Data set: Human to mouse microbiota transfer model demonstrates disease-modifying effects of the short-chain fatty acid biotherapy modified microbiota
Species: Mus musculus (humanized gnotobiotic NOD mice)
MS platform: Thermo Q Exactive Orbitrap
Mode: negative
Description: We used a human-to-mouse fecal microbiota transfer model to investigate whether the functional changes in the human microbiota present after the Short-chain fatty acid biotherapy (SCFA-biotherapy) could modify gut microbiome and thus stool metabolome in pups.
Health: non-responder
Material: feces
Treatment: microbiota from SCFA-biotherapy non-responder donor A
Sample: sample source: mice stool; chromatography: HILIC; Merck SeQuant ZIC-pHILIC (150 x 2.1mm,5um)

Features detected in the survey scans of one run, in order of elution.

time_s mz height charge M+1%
576 288.0819 3.5e5 - -
576 196.9584 3.5e5 - -
577 329.1031 3.1e6 1 15
577 302.0879 1.5e6 - -
577 282.1104 1.2e6 - -
577 233.0126 9.0e5 - -
577 238.1084 5.1e5 - -
577 297.0953 4.3e5 - -
577 281.0882 3.4e5 - -
578 160.0615 2.3e6 - -
578 203.1037 2.2e6 - -
578 307.1299 1.9e6 - -
578 209.0545 1.4e6 - -
578 387.1416 1.0e6 - -
578 125.0356 9.8e5 - -
578 273.0873 5.8e5 - -
578 217.0286 3.6e5 - -
578 190.0720 1.6e6 - -
578 189.0770 9.2e5 - -
578 229.0978 6.5e5 - -
578 342.1326 4.9e5 - -
578 291.0721 4.9e5 - -
578 539.1400 4.5e5 - -
578 153.0559 4.5e5 - -
578 139.0513 4.4e5 - -
578 177.5695 3.7e5 - -
578 388.1233 3.6e5 - -
578 279.0182 3.5e5 - -
578 412.0550 3.4e5 - -
579 188.0758 3.1e6 - -
579 184.0250 8.5e5 - -
579 214.0358 7.7e5 - -
579 230.0757 6.0e5 - -
579 320.0790 3.5e5 - -
580 236.0563 1.5e6 1 23
580 503.2474 6.9e5 - -
580 236.0676 6.4e5 - -
580 348.1292 5.2e5 - -
580 110.9579 4.9e5 - -
580 365.0869 3.9e5 - -
581 191.0019 2.4e6 - -
581 175.0247 2.0e6 - -
581 343.1508 7.9e5 - -
581 206.0128 7.5e5 - -
581 256.1188 5.6e5 - -
581 434.1677 3.7e5 - -
581 317.1026 3.5e5 - -
582 198.0883 1.1e6 - -
582 442.1021 8.9e5 - -
582 220.0642 7.5e5 - -
582 262.1295 5.7e5 - -
582 140.0352 5.1e5 - -
582 358.2539 5.0e5 - -
582 176.9862 4.9e5 - -
582 308.1339 3.9e5 - -
583 309.1458 4.2e5 - -
583 201.0876 4.0e5 - -
583 282.2522 3.6e5 - -
583 277.2171 3.6e5 - -
583 345.0813 3.5e5 - -
583 268.1183 3.5e5 - -
584 342.1669 1.9e6 - -
584 173.0648 1.6e6 - -
584 211.0281 1.6e6 - -
584 176.0564 1.2e6 - -
584 270.1288 9.3e5 - -
584 231.1239 7.7e5 - -
584 299.0438 4.9e5 - -
584 356.0986 3.9e5 - -
584 206.9704 3.7e5 - -
584 400.1245 3.5e5 - -
584 380.0989 3.4e5 - -
585 245.0933 3.0e6 - -
585 458.2979 5.0e5 - -
585 223.0278 4.4e5 - -
585 85.0293 4.1e5 - -
585 335.1241 4.0e5 - -
585 262.0388 3.9e5 - -
586 206.9639 8.0e5 - -
586 207.0170 6.9e5 - -
586 207.0345 5.8e5 - -
586 369.1415 5.3e5 - -
586 659.3314 5.0e5 - -
586 368.1466 4.3e5 - -
586 181.0619 4.0e5 - -
586 220.0365 3.5e5 - -
586 302.1245 3.5e5 - -
587 216.0511 2.6e6 - -
587 254.1027 1.4e6 - -
587 466.0557 8.8e5 - -
587 291.1090 6.4e5 - -
587 477.1287 5.6e5 - -
587 402.1386 4.8e5 - -
587 449.1303 4.4e5 - -
587 293.0669 3.6e5 - -
587 163.0247 3.5e5 - -
588 375.1192 6.4e5 - -
588 147.0570 1.1e6 - -
588 271.0457 3.8e5 - -
588 343.1702 3.5e5 - -
589 451.0661 2.2e6 1 24
589 248.1138 4.8e5 - -
589 328.1522 4.6e5 - -
589 376.1241 3.6e5 - -
589 344.1064 3.4e5 - -
590 258.0517 3.3e6 1 18
590 251.1033 1.4e6 - -
590 193.0175 1.0e6 - -
590 181.0177 7.7e5 - -
590 397.1255 6.4e5 - -
590 194.0457 5.7e5 - -
590 421.2451 5.5e5 - -
590 273.1341 5.3e5 - -
591 253.0828 1.1e6 - -
591 198.0407 4.8e5 - -
591 499.3242 4.7e5 - -
591 356.0990 4.1e5 - -
591 282.0289 4.1e5 - -
591 408.1775 3.7e5 - -
592 303.1567 1.9e6 1 18
592 170.0458 8.8e5 - -
592 215.1036 5.2e5 - -
592 147.0451 4.7e5 - -
592 279.0388 4.3e5 - -
592 306.0599 4.2e5 - -
592 156.0778 4.0e5 - -
592 214.0450 3.7e5 - -
593 412.1237 1.0e6 - -
593 284.1128 9.0e5 - -
593 265.0448 6.5e5 - -
593 605.2652 5.2e5 - -
593 342.0820 4.3e5 - -
593 121.0582 4.1e5 - -
593 283.1180 4.1e5 - -
593 333.0286 3.7e5 - -
593 381.1663 3.7e5 - -
594 292.1041 1.7e6 - -
594 151.0745 4.4e5 - -
594 130.0509 4.1e5 - -
594 210.9918 3.8e5 - -
595 349.1136 5.1e5 - -
595 216.0337 4.6e5 - -
595 179.0349 3.6e5 - -
596 259.1185 1.8e6 - -
596 261.1346 9.4e5 - -
596 255.1240 5.0e5 - -
596 149.0455 3.9e5 - -
596 274.1293 3.7e5 - -
597 408.1154 2.4e6 1 24
597 174.0988 2.0e6 - -
597 165.0227 1.9e6 - -
597 398.1452 4.5e5 - -
597 301.1521 4.2e5 - -
597 201.0600 3.8e5 - -
597 264.0876 3.7e5 - -
598 263.0229 7.6e5 - -
598 167.0349 7.0e5 - -
598 236.0860 5.5e5 - -
598 299.1369 3.5e5 - -
598 147.0298 1.7e6 - -
598 237.0877 7.1e5 - -
598 530.1288 6.8e5 - -
598 338.0887 6.7e5 - -
598 365.1965 6.5e5 - -
598 260.0770 5.1e5 - -
598 116.0352 4.2e5 - -
598 286.1116 4.0e5 - -
599 239.0561 1.1e6 - -
599 275.1015 7.9e5 - -
599 270.0615 4.5e5 - -
600 227.0673 1.2e6 - -
600 465.1507 5.3e5 - -
600 228.0513 4.9e5 - -
600 206.0752 4.2e5 - -
601 254.1233 2.4e6 - -
601 122.0660 1.7e6 - -
601 173.0818 1.5e6 - -
601 379.1503 7.4e5 - -
601 248.0577 4.3e5 - -
601 287.0231 3.8e5 - -
602 323.0772 2.6e6 1 14
602 265.1193 1.1e6 - -
602 129.0193 8.0e5 - -
602 327.1187 7.9e5 - -
602 182.0947 5.4e5 - -
602 171.0411 4.8e5 - -
602 412.0548 4.3e5 - -
603 201.1132 2.8e6 1 14
603 218.1031 1.1e6 - -
603 246.0612 8.3e5 - -
603 412.1716 4.1e5 - -
603 269.1143 4.0e5 - -
604 228.9787 1.6e6 - -
604 373.1128 5.0e5 - -
604 366.1190 4.6e5 - -
604 131.0713 3.9e5 - -
604 197.0820 3.8e5 - -
605 171.0298 7.6e5 - -
605 100.0529 6.2e5 - -
605 513.0910 5.2e5 - -
605 279.0965 4.0e5 - -
605 322.0928 3.7e5 - -
606 334.0601 4.0e5 - -
607 258.0982 2.2e6 - -
607 149.0720 1.5e6 - -
607 331.1023 1.5e6 - -
607 257.1144 6.9e5 - -
607 174.0408 5.0e5 - -
607 375.2061 4.9e5 - -
607 162.0559 4.3e5 - -
607 407.1317 4.1e5 - -
607 209.0930 3.9e5 - -
607 659.3316 3.7e5 - -
607 216.0876 2.5e6 - -
607 357.1304 4.7e5 - -
608 244.0825 2.4e6 - -
608 563.1398 1.9e6 1 28
608 158.0458 1.4e6 - -
608 316.1034 6.5e5 - -
608 347.1248 6.3e5 - -
608 189.0962 3.6e5 - -
608 268.9971 3.6e5 - -
608 350.1354 3.6e5 - -
609 388.1221 4.1e5 - -
609 357.0825 3.6e5 - -
610 276.0730 8.4e5 - -
610 157.0131 7.9e5 - -
610 237.0410 3.9e5 - -
610 122.0611 3.8e5 - -
610 314.1548 3.6e5 - -
611 179.0351 3.7e5 - -
611 408.1770 3.6e5 - -
612 177.0404 3.1e6 - -
612 292.1402 2.2e6 - -
612 230.0665 1.3e6 - -
612 121.0294 5.3e5 - -
612 410.1309 4.2e5 - -
613 181.0504 1.3e6 - -
613 220.0825 1.3e6 - -
613 141.0193 1.3e6 - -
613 87.0087 6.6e5 - -
613 339.1189 4.8e5 - -
614 273.1819 1.3e6 - -
614 273.0385 8.7e5 - -
614 288.0820 8.3e5 - -
614 112.0515 5.5e5 - -
614 223.0822 4.9e5 - -
614 309.1011 3.7e5 - -
615 266.0894 6.5e5 - -
615 349.0939 4.1e5 - -
615 154.0145 3.8e5 - -
615 299.1507 3.5e5 - -
616 228.0989 2.6e6 - -
616 290.1246 7.9e5 - -
616 306.0951 6.1e5 - -
616 399.1793 5.8e5 - -
616 319.1030 4.3e5 - -
616 347.0972 4.0e5 - -
616 299.0438 3.9e5 - -
616 402.1393 3.8e5 - -
617 110.0359 1.1e6 - -
617 260.0868 5.7e5 - -
617 421.1295 5.4e5 - -
617 384.1296 5.1e5 - -
617 237.0982 1.9e6 - -
617 151.0400 1.6e6 - -
617 267.0180 1.6e6 - -
617 396.1292 1.4e6 1 22
617 172.0248 7.6e5 - -
617 196.0725 6.0e5 - -
617 323.1251 5.0e5 - -
617 438.1609 4.4e5 - -
617 195.0327 3.8e5 - -
617 303.1204 3.7e5 - -
617 301.1058 3.6e5 - -
617 415.1235 3.6e5 - -
618 539.1388 7.8e5 - -
618 213.0074 7.2e5 - -
618 159.0662 5.3e5 - -
618 368.0984 3.8e5 - -
618 282.1209 3.6e5 - -
619 149.0817 1.5e6 - -
619 307.1299 1.2e6 - -
619 253.1306 4.9e5 - -
619 593.1508 4.1e5 - -
619 116.0716 3.7e5 - -
619 221.0763 3.6e5 - -
619 360.1273 3.5e5 - -
620 147.0662 8.0e5 - -
620 225.0305 5.5e5 - -
620 432.1503 5.3e5 - -
620 458.2251 4.1e5 - -
620 202.0919 3.8e5 - -
621 265.0936 1.3e6 - -
621 176.0465 8.7e5 - -
621 171.0661 4.8e5 - -
622 181.0367 1.8e6 - -
622 334.1146 9.0e5 - -
622 278.1242 8.3e5 - -
622 387.1879 7.9e5 - -
622 344.1348 5.0e5 - -
622 369.1409 4.9e5 - -
622 281.0335 4.5e5 - -
622 400.1251 4.5e5 - -
622 269.1147 3.7e5 - -
622 214.0181 3.7e5 - -
622 282.0613 3.5e5 - -
622 240.0707 3.5e5 - -
623 143.0349 2.1e6 - -
623 184.0726 8.6e5 - -
623 326.1093 8.0e5 - -
623 153.0391 6.9e5 - -
623 570.1348 6.8e5 - -
623 262.0715 6.2e5 - -
623 140.0353 4.2e5 - -
623 173.0104 3.8e5 - -
623 210.0882 3.7e5 - -
623 277.2171 3.4e5 - -
624 159.0298 1.8e6 - -
624 284.0445 9.7e5 - -
624 215.0755 7.4e5 - -
624 327.0935 5.8e5 - -
624 273.0815 5.3e5 - -
624 417.1510 4.8e5 - -
625 263.0772 1.9e6 - -
625 327.1312 5.8e5 - -
625 294.0841 4.8e5 - -
625 353.1349 4.1e5 - -
626 87.0087 7.4e5 - -
626 346.1139 4.5e5 - -
626 595.1290 4.0e5 - -
627 157.0505 1.8e6 - -
627 291.0179 5.2e5 - -
627 399.1503 4.7e5 - -
627 422.1932 4.6e5 - -
627 339.1550 3.5e5 - -
627 320.0776 1.8e6 - -
627 321.1087 8.8e5 - -
627 273.0976 8.6e5 - -
627 317.1241 8.0e5 - -
627 263.0227 6.8e5 - -
627 440.0861 5.1e5 - -
627 168.0666 4.6e5 - -
627 430.1349 4.4e5 - -
627 394.1137 4.3e5 - -
627 289.1654 4.1e5 - -
627 332.0978 3.7e5 - -
628 91.0400 2.4e6 - -
628 230.1143 1.3e6 - -
628 243.0177 1.1e6 - -
628 258.1457 4.5e5 - -
628 302.1243 4.2e5 - -
628 440.1421 3.7e5 - -
628 99.0450 3.6e5 - -
629 204.0512 1.4e6 - -
629 180.0444 9.1e5 - -
629 297.0611 5.4e5 - -
629 216.0596 4.1e5 - -
629 308.1251 4.1e5 - -
629 135.0451 3.8e5 - -
629 184.0250 3.6e5 - -
630 286.1115 5.9e5 - -
630 185.0646 5.8e5 - -
630 287.1019 5.5e5 - -
630 549.1120 3.7e5 - -
630 406.1320 3.7e5 - -
630 476.0855 3.5e5 - -
631 364.1509 2.4e6 1 29
631 245.0778 6.9e5 - -
631 186.0407 6.7e5 - -
631 526.1764 6.3e5 - -
631 327.0712 5.0e5 - -
632 396.1886 3.0e6 1 18
632 201.0514 1.2e6 - -
632 478.1131 1.1e6 - -
632 159.5352 7.9e5 - -
632 199.0976 6.4e5 - -
632 364.1254 5.9e5 - -
632 292.0817 5.2e5 - -
632 315.1204 4.9e5 - -
632 359.1098 4.8e5 - -
632 427.1284 4.7e5 - -
632 318.1193 3.8e5 - -
632 373.1716 3.8e5 - -
633 152.0022 3.1e6 - -
633 313.1523 3.0e6 1 16
633 255.0985 8.0e5 - -
633 342.1312 6.0e5 - -
633 356.1474 3.7e5 - -
633 303.1444 3.5e5 - -
634 181.5720 9.7e5 - -
634 387.1407 9.2e5 - -
634 455.1782 8.4e5 - -
634 368.1458 8.0e5 - -
634 213.0769 7.5e5 - -
634 362.1166 7.1e5 - -
634 461.0961 5.9e5 - -
634 329.1352 5.6e5 - -
634 274.0470 5.5e5 - -
634 351.1558 4.1e5 - -
